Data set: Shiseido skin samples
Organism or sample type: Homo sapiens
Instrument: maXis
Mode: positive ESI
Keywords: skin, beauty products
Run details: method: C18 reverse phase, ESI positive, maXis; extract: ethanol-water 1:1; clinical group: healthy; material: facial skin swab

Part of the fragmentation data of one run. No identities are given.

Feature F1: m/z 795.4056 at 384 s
795.416:100 793.581:4 792.719:4 787.414:4 747.811:4 715.502:4 695.475:5 694.494:4 678.488:4 676.461:8 675.474:7 645.209:5 641.675:5 570.911:4 538.377:4 537.384:5 410.831:4 394.241:4 394.106:4 332.191:4 280.249:4 109.103:4

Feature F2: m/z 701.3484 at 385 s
699.438:17 615.233:9 606.432:57 605.425:100 585.715:9 541.315:11 489.310:9 487.841:11 411.207:10 406.190:11 401.257:10 377.006:13 329.023:9 319.185:10 229.922:12 227.092:9 223.156:13 217.870:9 189.161:9 177.116:12 154.129:10 143.101:9

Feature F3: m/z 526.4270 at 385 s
524.620:38 510.461:45 509.422:100 507.363:42 501.158:37 494.848:40 480.498:38 459.525:40 402.324:36 354.141:40 347.286:72 343.024:48 341.305:41 323.362:51 318.162:40 315.111:37 297.137:36 269.195:37 255.043:42 163.067:38 133.080:64 125.058:48

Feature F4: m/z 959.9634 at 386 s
956.995:61 956.584:59 956.488:56 934.489:71 882.971:78 874.490:90 816.504:87 687.334:82 677.394:71 674.439:74 653.810:85 645.405:58 619.737:60 600.782:61 595.254:100 526.995:65 439.152:76 431.281:57 294.112:71 209.162:59 169.124:76 99.040:67

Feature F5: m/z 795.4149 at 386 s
795.416:100 793.456:4 715.518:6 700.472:5 696.481:4 687.412:5 676.470:5 667.368:5 546.333:5 541.762:8 535.747:6 521.701:5 521.169:4 492.818:4 466.102:4 441.272:7 431.252:4 351.004:4 276.135:5 161.130:5 112.085:5 83.050:5

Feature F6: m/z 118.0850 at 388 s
118.443:2 118.087:100 118.036:17

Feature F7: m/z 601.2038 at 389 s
601.203:100 599.352:7 592.378:7 572.320:6 554.362:5 479.171:10 478.675:5 452.757:9 440.314:6 439.367:6 402.218:5 401.250:7 313.215:6 291.186:8 253.176:7 249.083:5 245.002:5 227.198:5 184.076:5 179.114:5 108.088:6 97.064:6

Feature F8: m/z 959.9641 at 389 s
959.964:97 957.728:20 957.677:42 957.621:100 882.384:25 875.052:22 755.693:22 698.408:25 643.281:18 612.715:24 457.232:16 421.216:19 353.151:16 313.192:26 307.172:17 281.166:27 263.086:23 259.143:16 227.132:19 217.117:23 189.019:20 160.004:28

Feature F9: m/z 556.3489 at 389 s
556.357:100 552.995:21 526.366:25 520.194:21 504.137:24 499.344:17 458.819:21 391.206:24 385.348:19 383.250:22 371.236:23 361.100:17 359.245:19 331.176:21 328.194:18 325.960:19 275.207:20 228.202:17 151.070:19 131.066:17 91.056:16 89.059:22

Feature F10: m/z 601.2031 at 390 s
601.205:100 598.333:16 582.639:12 556.561:14 544.208:9 487.301:13 479.164:9 475.533:11 467.823:10 461.181:11 419.220:10 381.090:16 361.167:10 352.191:9 301.146:10 278.092:10 252.877:12 245.116:9 233.077:23 224.060:12 165.095:9 149.092:9

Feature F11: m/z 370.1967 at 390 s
368.228:5 368.164:21 354.265:35 340.213:48 307.096:15 301.863:42 283.114:21 268.079:30 266.849:28 263.077:32 233.119:31 227.061:31 195.047:13 187.007:41 167.030:9 157.047:31 150.063:29 149.026:100 111.054:39 85.101:15

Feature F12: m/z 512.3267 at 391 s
510.358:57 508.505:30 507.494:100 501.777:45 497.815:31 459.098:29 454.804:29 433.201:29 425.185:34 404.488:44 355.254:30 348.868:28 324.825:27 265.147:33 253.159:33 233.070:30 227.201:44 215.056:34 151.114:28 136.120:37 133.083:36 103.071:35

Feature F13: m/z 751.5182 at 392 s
751.519:100 749.523:4 749.465:14 721.432:5 699.440:5 546.436:4 544.748:4 517.297:4 515.204:5 508.208:4 453.749:6 436.211:7 414.871:6 361.328:4 341.246:5 298.181:5 292.865:4 267.164:4 249.138:5 159.115:4 99.077:4 91.052:4

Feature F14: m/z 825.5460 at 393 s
822.940:79 821.624:72 708.365:69 694.841:97 685.307:66 669.424:91 626.862:67 605.768:71 580.827:77 565.856:72 516.322:68 465.333:89 461.114:67 436.295:84 425.113:100 421.226:65 417.211:68 390.351:75 365.086:68 359.147:95 268.103:88 181.055:88

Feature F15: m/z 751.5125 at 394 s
751.519:100 749.463:10 731.170:4 678.703:3 670.728:5 631.353:3 622.762:3 581.332:4 574.987:3 525.384:4 447.215:4 392.213:3 383.150:4 374.852:4 351.217:4 351.194:4 295.132:4 257.211:5 233.162:4 173.036:5 169.047:4 122.030:4

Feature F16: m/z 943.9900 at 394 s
943.994:100 941.731:6 941.606:42 896.900:5 825.862:5 786.347:7 710.852:5 705.359:5 671.244:5 662.056:5 651.690:6 622.409:5 575.711:5 489.232:5 388.940:6 383.181:5 270.077:5 257.100:5 255.048:6 160.118:6 145.050:5 107.084:5

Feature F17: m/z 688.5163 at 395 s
688.521:100 686.379:12 671.504:18 671.474:14 607.109:11 579.428:7 569.395:8 514.903:10 490.808:9 481.832:8 427.857:9 427.329:9 383.983:8 339.164:12 277.148:8 269.065:8 257.250:11 255.192:10 234.072:10 177.107:10 160.099:7 133.085:13

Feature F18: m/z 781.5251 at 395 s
781.522:100 779.506:13 777.428:19 734.716:10 733.886:14 723.404:11 641.059:17 617.365:13 579.313:11 569.328:13 539.360:11 521.299:13 432.061:11 426.247:11 393.223:12 383.191:11 380.171:13 314.188:14 255.051:11 206.921:15 189.097:12 97.067:17

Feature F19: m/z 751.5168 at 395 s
751.517:100 749.433:7 748.421:5 734.245:9 709.416:5 659.195:8 638.403:5 563.337:6 524.053:6 483.226:7 472.798:7 436.095:6 419.327:5 392.183:6 383.174:10 383.117:6 381.211:6 323.260:6 240.150:6 224.195:8 184.076:6 146.094:9

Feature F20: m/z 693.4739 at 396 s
693.475:100 691.462:3 691.375:2 690.445:2 682.664:3 639.403:2 591.388:3 577.326:3 502.977:3 485.376:2 433.290:2 394.866:2 386.074:3 375.140:2 367.210:3 333.183:2 315.235:2 257.230:2 253.158:2 186.106:2 184.077:3 173.120:3

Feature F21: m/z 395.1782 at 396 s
395.178:100 384.063:8 377.322:18 377.206:14 377.162:49 337.141:8 335.229:8 333.229:9 333.189:7 315.392:7 315.221:28 313.208:6 307.218:12 306.958:7 297.210:22 289.206:39 287.192:29 271.190:15 263.100:7 261.142:15 253.183:17 169.120:10

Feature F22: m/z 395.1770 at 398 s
395.174:100 386.699:19 378.329:11 377.168:21 344.885:11 337.866:13 334.229:13 333.233:28 316.213:15 316.181:10 315.224:39 313.844:10 307.218:16 290.197:12 289.203:32 271.198:36 267.155:11 259.091:11 255.196:10 253.204:13 253.175:13 251.167:21

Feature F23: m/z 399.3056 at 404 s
399.311:100 382.874:10 379.309:12 379.179:8 361.264:11 357.180:17 340.920:17 310.894:3 296.315:24 296.292:18 294.074:7 285.101:17 247.088:12 245.090:6 194.908:18 191.172:3 95.084:26

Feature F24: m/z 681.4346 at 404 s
681.433:100 679.498:8 679.449:11 678.437:7 660.737:3 648.847:4 611.604:4 610.823:3 588.095:5 547.411:4 528.798:7 519.282:4 493.314:3 453.240:4 440.801:4 437.351:5 420.807:4 352.146:4 351.252:5 325.866:5 255.070:4 201.051:4

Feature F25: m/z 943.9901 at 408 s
943.998:100 941.135:8 929.477:9 830.923:7 761.463:7 755.006:8 696.515:6 667.752:10 660.251:9 638.379:7 581.114:7 576.355:7 547.327:6 497.185:8 476.322:10 387.218:11 339.131:7 321.130:7 303.197:10 259.131:9 243.171:7 163.111:8

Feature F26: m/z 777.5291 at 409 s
777.538:100 775.541:9 762.365:11 744.541:13 722.050:10 688.358:8 675.359:14 648.844:14 602.347:9 573.174:8 557.748:9 547.645:11 521.171:11 517.264:12 464.162:9 457.270:11 413.010:9 409.183:9 389.226:9 248.141:8 223.129:11 175.100:10

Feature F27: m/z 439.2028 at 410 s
439.199:100 437.261:8 422.198:15 421.191:65 399.151:11 377.257:20 360.236:16 359.241:28 341.235:8 325.884:11 317.246:8 315.221:39 307.186:12 305.204:8 289.205:44 288.206:9 287.191:23 277.097:13 270.185:8 269.179:13 267.150:8 236.197:14

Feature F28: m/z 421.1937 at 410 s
421.197:16 419.312:23 419.272:22 405.243:34 386.876:29 368.866:23 363.258:27 359.241:69 334.243:15 333.226:30 325.268:100 323.198:23 315.212:23 307.208:26 290.208:15 289.236:23 289.204:35 283.200:17 271.187:18 269.177:32 217.067:19 189.086:17

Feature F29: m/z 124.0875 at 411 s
124.087:100 100.030:22

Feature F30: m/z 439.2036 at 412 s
439.200:100 423.213:10 421.184:57 402.945:14 396.143:10 378.265:10 378.221:13 377.259:10 360.247:17 359.247:60 333.234:24 316.223:12 313.063:14 309.118:12 289.207:17 271.258:13 271.192:40 269.179:14 261.161:11 241.201:14 239.153:13 114.092:11

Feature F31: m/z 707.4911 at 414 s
707.491:100 705.428:3 703.541:1 650.896:2 649.372:1 629.447:1 600.252:2 507.886:2 481.345:1 465.195:1 459.354:1 453.154:1 451.153:1 369.198:2 333.064:2 303.891:2 294.993:1 285.101:1 191.110:1 189.112:1 139.111:1 87.053:1

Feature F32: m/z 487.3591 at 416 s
485.351:85 480.943:46 469.350:51 449.368:74 435.323:64 431.829:45 390.185:69 387.330:50 387.234:51 375.201:49 348.311:51 346.315:51 342.370:63 341.152:71 332.692:63 302.953:93 278.910:99 272.197:100 194.129:50 168.103:54 145.050:85 120.093:100

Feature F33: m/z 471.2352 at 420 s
471.237:100 469.364:3 450.963:2 447.992:2 438.805:2 437.305:2 392.360:3 391.340:9 318.992:2 305.093:2 303.217:2 293.985:2 285.099:2 273.035:2 257.009:2 253.047:3 219.214:2 195.126:5 193.058:3 142.937:6 123.081:2 109.100:3

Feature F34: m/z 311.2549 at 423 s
311.256:100 295.297:6 274.180:14 265.161:7 239.109:6 219.088:7 205.122:8 180.102:8 173.100:7

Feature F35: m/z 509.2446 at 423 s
509.246:100 491.351:3 473.863:3 448.290:3 447.297:5 429.293:13 403.280:12 385.281:3 377.254:3 359.245:7 337.125:4 315.224:10 291.118:3 289.208:3 288.191:5 272.189:3 271.195:10 269.181:6 253.184:3 251.171:5 233.067:4 203.071:3

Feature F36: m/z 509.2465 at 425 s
509.246:100 507.504:8 498.496:7 448.300:7 447.304:10 430.298:6 429.290:12 403.271:6 359.256:7 341.233:6 320.924:4 316.229:4 315.222:10 310.212:4 297.214:7 289.206:9 287.172:3 272.198:5 271.193:17 270.071:4 269.173:5 111.078:4

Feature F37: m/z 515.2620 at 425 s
515.265:100 513.235:3 504.977:3 438.386:3 435.408:2 435.371:17 435.310:3 395.313:5 391.265:3 388.802:2 373.200:2 348.222:2 329.114:3 319.180:2 252.174:3 238.034:3 227.140:2 227.057:2 221.141:3 177.170:4 133.082:3 89.062:3

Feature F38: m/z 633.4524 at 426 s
633.453:100 631.377:17 599.044:6 578.758:7 561.016:7 559.339:7 554.195:8 546.338:7 492.270:8 487.209:8 475.770:8 444.737:8 407.284:10 390.208:7 353.252:8 333.252:7 291.272:7 277.148:7 270.193:9 240.140:6 217.143:10 184.115:8

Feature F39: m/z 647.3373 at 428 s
647.340:100 645.455:2 528.398:2 527.390:8 515.830:2 493.251:2 459.135:1 451.260:1 395.245:2 381.663:1 380.149:2 353.106:1 341.232:1 321.244:1 283.162:1 267.173:1 243.116:2 239.085:2 233.073:1 194.124:1 181.118:1 181.062:1

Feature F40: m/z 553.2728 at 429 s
553.270:100 551.319:4 488.061:4 474.318:7 473.309:12 447.305:6 429.288:7 403.267:6 386.279:4 365.165:3 359.254:6 341.241:6 316.229:5 311.190:5 299.189:5 289.200:4 271.195:7 253.186:9 251.080:6 233.070:7 189.042:5 184.071:4

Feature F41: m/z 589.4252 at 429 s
589.427:100 587.560:13 570.070:17 553.464:14 538.324:16 457.292:31 419.253:18 338.007:22 333.074:17 330.206:16 311.190:23 293.183:19 291.227:15 276.170:15 275.062:15 261.102:16 259.165:16 238.238:22 213.133:14 169.102:16 151.079:24 138.142:21

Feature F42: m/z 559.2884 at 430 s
559.289:100 557.368:6 520.160:4 500.925:2 497.426:2 480.410:7 479.936:2 479.390:22 479.323:6 462.246:3 462.019:3 439.341:6 423.219:3 381.348:4 343.217:3 320.109:3 283.172:2 271.117:2 267.163:4 246.960:3 97.106:4 89.063:3

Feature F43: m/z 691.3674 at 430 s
691.367:100 689.492:1 689.406:1 688.388:1 677.458:1 669.386:1 655.431:1 620.836:1 611.422:1 590.835:1 588.862:1 573.421:1 572.423:3 571.412:10 547.380:1 367.073:1 335.158:1 283.111:1 239.088:1 171.062:1 161.104:1 147.099:1

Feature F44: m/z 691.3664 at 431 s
691.366:100 689.452:1 633.884:1 612.406:1 611.402:1 580.355:1 572.420:3 571.417:14 437.360:1 436.972:1 391.276:2 309.130:1 291.147:1 284.122:1 283.113:1 266.110:1 265.098:1 262.023:1 198.961:1 136.075:1 131.074:1 117.091:1

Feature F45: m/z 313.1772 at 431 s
313.177:100 311.257:10 311.190:38 300.137:8 297.280:12 294.172:15 293.177:11 271.137:7 269.252:18 268.264:16 261.236:12 250.103:15 205.123:13 199.096:11 173.023:14

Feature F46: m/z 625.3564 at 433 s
623.439:8 618.302:4 547.416:10 546.401:27 545.401:100 464.161:4 418.333:4 411.730:6 403.258:4 349.205:5 315.205:4 299.199:4 292.921:4 283.872:4 277.216:4 277.141:4 267.199:4 229.165:6 215.149:4 179.062:4 175.111:7 134.086:4

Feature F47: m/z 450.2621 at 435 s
450.263:100 448.234:2 436.361:2 435.367:5 432.283:1 417.187:2 411.176:2 405.330:2 359.313:3 321.251:3 319.279:3 315.249:3 301.271:2 266.197:2 250.084:2 239.147:3 236.163:3 221.228:3 191.176:3 165.985:3 154.012:2 131.105:3

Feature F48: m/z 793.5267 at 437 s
793.528:100 791.499:5 791.424:5 789.583:4 569.145:5 461.206:5 450.256:6 433.253:6 430.265:6 428.273:17 381.181:6 361.112:4 357.214:5 337.209:6 332.145:4 328.280:5 323.222:6 303.201:6 283.170:5 227.085:6 164.018:6 117.089:4

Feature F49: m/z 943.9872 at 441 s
943.991:100 940.976:8 924.006:7 923.638:7 908.116:8 705.439:8 664.183:7 647.421:7 645.811:7 580.663:8 536.358:7 521.219:10 450.264:25 446.257:7 407.311:7 396.148:7 364.299:12 341.245:7 309.272:8 289.156:8 267.084:8 107.083:8

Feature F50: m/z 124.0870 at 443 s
124.091:100 107.088:14

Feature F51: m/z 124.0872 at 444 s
124.085:100 107.065:8 106.993:8 106.005:22

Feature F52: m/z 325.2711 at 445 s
325.268:100 323.179:9

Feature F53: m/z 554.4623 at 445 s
554.463:73 549.001:29 540.998:31 538.432:52 537.432:100 513.834:30 375.205:28 363.315:45 338.222:34 302.274:60 301.274:42 283.251:48 269.085:36 257.264:33 257.242:84 222.912:30 216.185:27 213.222:75 201.163:34 197.074:27 131.104:28 99.119:34

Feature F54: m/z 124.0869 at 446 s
124.194:12 124.087:100

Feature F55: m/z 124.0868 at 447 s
124.086:100 124.038:20 123.093:3

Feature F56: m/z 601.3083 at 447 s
601.310:100 599.439:28 599.407:30 593.373:19 583.406:20 583.366:19 581.532:24 545.433:18 545.366:29 461.121:17 437.231:23 427.356:17 337.210:17 321.220:20 277.249:18 276.159:22 264.150:26 249.115:19 245.131:17 185.118:22 117.090:46 81.031:17

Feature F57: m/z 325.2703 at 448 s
325.271:100 323.257:41 323.186:13 289.155:30 269.915:19 171.144:3 84.089:19

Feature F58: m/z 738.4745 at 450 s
738.478:100 736.448:55 736.007:39 735.473:26 728.573:22 703.437:20 691.476:22 668.362:22 625.879:39 602.041:24 551.316:26 469.243:22 438.766:30 428.155:25 398.816:29 345.146:24 322.657:28 309.272:26 285.130:33 237.144:27 233.181:25 175.142:20

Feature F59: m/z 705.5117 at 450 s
705.516:100 703.476:6 703.439:6 702.910:4 678.905:5 590.852:4 498.371:4 483.315:4 418.246:5 353.223:4 342.148:5 333.187:4 317.076:4 290.135:4 283.255:4 249.157:7 232.131:4 225.248:5 217.191:6 143.011:5 133.102:7 107.090:6

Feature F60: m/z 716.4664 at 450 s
716.459:100 713.979:19 705.466:9 688.745:9 678.553:9 570.334:8 511.370:10 488.274:11 441.197:7 390.197:8 376.201:8 365.799:9 333.204:7 323.223:7 282.015:9 275.215:10 255.166:10 210.091:11 177.116:9 117.105:9 109.102:9 101.101:9
